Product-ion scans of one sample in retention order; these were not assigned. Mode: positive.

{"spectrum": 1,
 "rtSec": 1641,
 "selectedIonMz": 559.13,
 "mz_array": [399.291,412.046,499.231,500.528,501.429,512.227,513.072,514.284,515.278,522.346,523.274,530.990,540.258,541.276],
 "intensity_array": [23,16,14,17,22,15,24,41,41,19,17,32,47,100]}

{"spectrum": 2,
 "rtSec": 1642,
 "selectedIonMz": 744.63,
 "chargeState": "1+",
 "mz_array": [303.191,307.352,451.227,469.191,598.254,603.378,617.431,623.170,700.347,701.327,707.366,708.176,726.302,727.367],
 "intensity_array": [10,11,15,11,16,18,39,17,23,11,17,55,100,19]}

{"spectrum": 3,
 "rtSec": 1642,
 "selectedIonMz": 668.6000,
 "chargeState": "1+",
 "mz_array": [360.186,375.041,407.243,481.315,492.232,541.288,596.275,624.360,625.325,632.246,650.240,650.808,651.436,652.256],
 "intensity_array": [23,34,19,21,21,26,19,39,49,34,94,18,100,18]}

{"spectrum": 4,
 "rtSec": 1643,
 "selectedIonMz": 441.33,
 "mz_array": [315.113,381.111,382.421,395.124,396.357,397.242,398.268,399.126,400.172,405.146,413.188,414.170,423.240,424.185],
 "intensity_array": [12,14,13,23,29,35,17,17,17,13,23,24,100,79]}

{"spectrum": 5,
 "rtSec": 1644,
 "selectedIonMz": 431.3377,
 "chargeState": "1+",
 "mz_array": [362.854,371.209,372.236,373.081,385.015,386.298,387.167,388.190,389.269,394.996,400.320,403.361,413.240,414.303],
 "intensity_array": [8,12,11,14,9,11,13,14,5,5,5,7,100,32]}

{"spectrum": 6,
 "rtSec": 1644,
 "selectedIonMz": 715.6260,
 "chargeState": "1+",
 "mz_array": [449.118,457.292,476.103,587.266,601.290,617.402,656.398,657.400,667.220,671.498,679.475,697.210,698.160,715.619],
 "intensity_array": [14,17,21,45,16,16,15,37,16,33,37,100,30,51]}

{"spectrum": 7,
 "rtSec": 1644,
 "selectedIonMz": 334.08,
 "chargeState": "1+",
 "mz_array": [274.167,275.079,276.043,287.155,288.164,289.097,290.125,298.188,302.028,305.137,306.191,315.135,316.151,317.169],
 "intensity_array": [13,9,7,7,22,12,21,11,7,11,16,30,100,14]}

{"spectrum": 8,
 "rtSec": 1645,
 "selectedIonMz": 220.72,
 "mz_array": [161.020,162.048,163.043,164.016,175.112,176.102,177.048,178.019,179.114,192.099,193.016,202.081,203.067,204.155],
 "intensity_array": [11,15,14,19,12,15,23,23,21,26,21,69,100,32]}

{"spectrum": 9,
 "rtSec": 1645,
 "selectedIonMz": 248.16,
 "mz_array": [163.048,188.088,189.071,190.038,192.067,202.197,203.094,204.135,205.050,206.053,220.071,230.093,231.010,233.113],
 "intensity_array": [8,13,13,11,12,12,15,13,24,23,27,100,24,11]}

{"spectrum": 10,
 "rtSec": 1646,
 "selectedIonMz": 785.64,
 "mz_array": [419.199,451.187,454.299,464.911,655.065,682.569,683.176,703.079,738.972,741.404,743.232,743.770,749.394,767.343],
 "intensity_array": [34,30,38,30,35,39,100,41,42,50,48,52,66,88]}

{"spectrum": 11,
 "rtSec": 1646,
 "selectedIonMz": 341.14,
 "mz_array": [174.012,208.086,280.238,281.135,282.079,295.157,296.159,297.085,298.140,305.287,313.094,322.106,323.128,324.064],
 "intensity_array": [72,10,10,13,23,26,24,14,18,13,25,17,100,31]}

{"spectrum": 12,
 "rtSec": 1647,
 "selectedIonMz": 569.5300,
 "mz_array": [335.120,399.107,405.125,422.123,490.162,509.295,511.311,525.237,534.250,541.156,541.915,542.420,551.191,552.161],
 "intensity_array": [7,8,9,8,8,11,8,23,16,11,8,11,100,62]}

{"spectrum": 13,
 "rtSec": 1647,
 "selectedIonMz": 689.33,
 "mz_array": [342.087,523.499,561.354,562.623,602.548,609.280,609.815,628.310,644.334,645.617,653.364,670.450,671.244,671.982],
 "intensity_array": [14,21,20,14,18,50,52,12,24,14,16,20,100,18]}

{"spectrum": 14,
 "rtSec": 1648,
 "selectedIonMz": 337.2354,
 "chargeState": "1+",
 "mz_array": [263.115,277.110,278.103,291.061,292.007,293.156,294.226,295.137,301.094,309.212,310.207,319.093,320.134,322.086],
 "intensity_array": [11,12,15,17,11,14,16,16,13,14,11,100,44,12]}

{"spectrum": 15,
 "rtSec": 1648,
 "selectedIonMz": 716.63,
 "mz_array": [468.925,554.222,555.403,575.444,589.285,655.825,657.452,670.053,671.346,672.478,681.132,685.674,698.070,698.894],
 "intensity_array": [29,36,33,60,100,35,27,27,25,45,54,38,99,46]}

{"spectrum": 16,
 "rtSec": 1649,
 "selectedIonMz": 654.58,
 "mz_array": [355.175,383.307,389.104,402.298,487.370,516.895,527.019,592.215,609.718,610.658,611.339,627.360,636.385,637.094],
 "intensity_array": [19,31,16,15,22,16,23,17,33,19,34,16,100,63]}

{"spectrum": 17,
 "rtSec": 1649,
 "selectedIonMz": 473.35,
 "mz_array": [405.158,411.227,413.175,414.095,415.171,427.066,428.432,429.206,430.065,431.222,437.217,445.369,455.180,456.242],
 "intensity_array": [6,6,100,9,9,8,6,19,9,99,10,10,42,19]}

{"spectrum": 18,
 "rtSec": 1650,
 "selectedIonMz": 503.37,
 "mz_array": [375.155,443.264,445.345,457.266,458.163,459.226,460.294,461.283,467.177,475.218,485.178,486.096,487.187,503.363],
 "intensity_array": [10,9,15,12,12,40,22,10,15,14,100,52,31,17]}

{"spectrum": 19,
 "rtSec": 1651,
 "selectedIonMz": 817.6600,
 "mz_array": [344.854,399.235,446.074,469.427,534.427,563.528,598.334,673.643,689.352,755.244,759.267,775.559,777.245,799.243],
 "intensity_array": [17,22,17,28,25,18,25,16,100,23,32,64,17,70]}

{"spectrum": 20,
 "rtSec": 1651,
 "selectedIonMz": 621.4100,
 "mz_array": [478.749,490.103,493.310,559.173,575.119,577.261,578.368,579.027,585.202,593.170,602.528,603.287,604.150,604.918],
 "intensity_array": [18,16,34,15,23,61,18,29,45,21,30,100,66,23]}

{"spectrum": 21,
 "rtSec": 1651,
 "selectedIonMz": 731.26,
 "mz_array": [402.969,515.264,603.328,611.352,629.304,668.853,669.408,687.341,695.172,701.308,703.191,712.305,712.822,713.429],
 "intensity_array": [20,20,100,19,24,35,23,49,19,20,46,70,35,95]}

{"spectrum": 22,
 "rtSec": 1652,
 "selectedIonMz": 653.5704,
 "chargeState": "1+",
 "mz_array": [285.212,331.058,383.263,397.374,401.301,507.338,525.166,591.441,595.483,609.496,617.144,625.304,635.350,636.334],
 "intensity_array": [14,13,39,17,14,24,30,18,21,41,23,14,100,56]}

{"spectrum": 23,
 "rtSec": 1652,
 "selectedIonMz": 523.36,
 "mz_array": [211.027,450.313,463.226,464.303,465.241,477.081,478.137,479.232,487.143,495.019,495.997,505.110,506.234,514.284],
 "intensity_array": [13,12,11,17,10,10,11,39,11,15,15,100,35,22]}

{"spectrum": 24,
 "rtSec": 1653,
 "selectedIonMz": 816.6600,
 "mz_array": [412.172,421.904,490.442,518.243,651.319,670.811,688.265,757.657,758.558,772.414,774.536,776.453,780.535,798.592],
 "intensity_array": [24,19,33,23,19,19,38,47,65,55,39,21,32,100]}

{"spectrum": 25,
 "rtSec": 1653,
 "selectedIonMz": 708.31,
 "mz_array": [357.372,395.313,414.867,491.131,507.364,549.739,584.755,646.464,663.270,678.873,679.716,689.503,690.197,691.206],
 "intensity_array": [17,17,16,20,22,16,16,20,100,17,19,43,45,25]}

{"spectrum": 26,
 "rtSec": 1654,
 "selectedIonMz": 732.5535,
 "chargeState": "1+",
 "mz_array": [298.044,334.158,432.463,476.289,554.330,586.249,651.409,658.494,688.232,689.234,696.629,704.540,714.209,715.346],
 "intensity_array": [16,13,13,23,16,20,12,13,24,15,19,13,100,22]}

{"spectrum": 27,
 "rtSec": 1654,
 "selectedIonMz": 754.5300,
 "mz_array": [571.356,695.341,736.286],
 "intensity_array": [17,100,9]}

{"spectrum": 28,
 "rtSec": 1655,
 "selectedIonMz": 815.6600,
 "mz_array": [345.284,497.404,533.128,561.329,575.451,687.310,725.479,755.434,757.320,773.081,775.525,777.650,779.160,797.217],
 "intensity_array": [25,40,41,23,35,78,36,65,90,42,23,27,40,100]}

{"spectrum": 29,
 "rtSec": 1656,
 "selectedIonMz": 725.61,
 "mz_array": [383.075,431.068,447.216,449.065,473.174,499.391,540.634,558.343,597.243,598.107,681.016,683.448,689.132,707.357],
 "intensity_array": [13,100,8,9,8,14,10,10,17,8,17,9,23,42]}

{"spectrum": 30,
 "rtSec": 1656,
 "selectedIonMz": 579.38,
 "mz_array": [379.152,418.123,451.061,479.020,493.449,517.033,519.438,533.141,534.192,535.230,536.196,560.415,561.192,562.246],
 "intensity_array": [14,10,11,17,11,12,13,23,20,43,14,17,100,59]}

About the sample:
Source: Spheciospongia vesparium
MS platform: 7T LTQ FT Ultra, Thermo Fisher Scientific
Method: reverse phase LC, positive ESI, FT-ICR
Material: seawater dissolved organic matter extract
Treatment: exhalent seawater
Setting: near-shore hard bottom reef
Title: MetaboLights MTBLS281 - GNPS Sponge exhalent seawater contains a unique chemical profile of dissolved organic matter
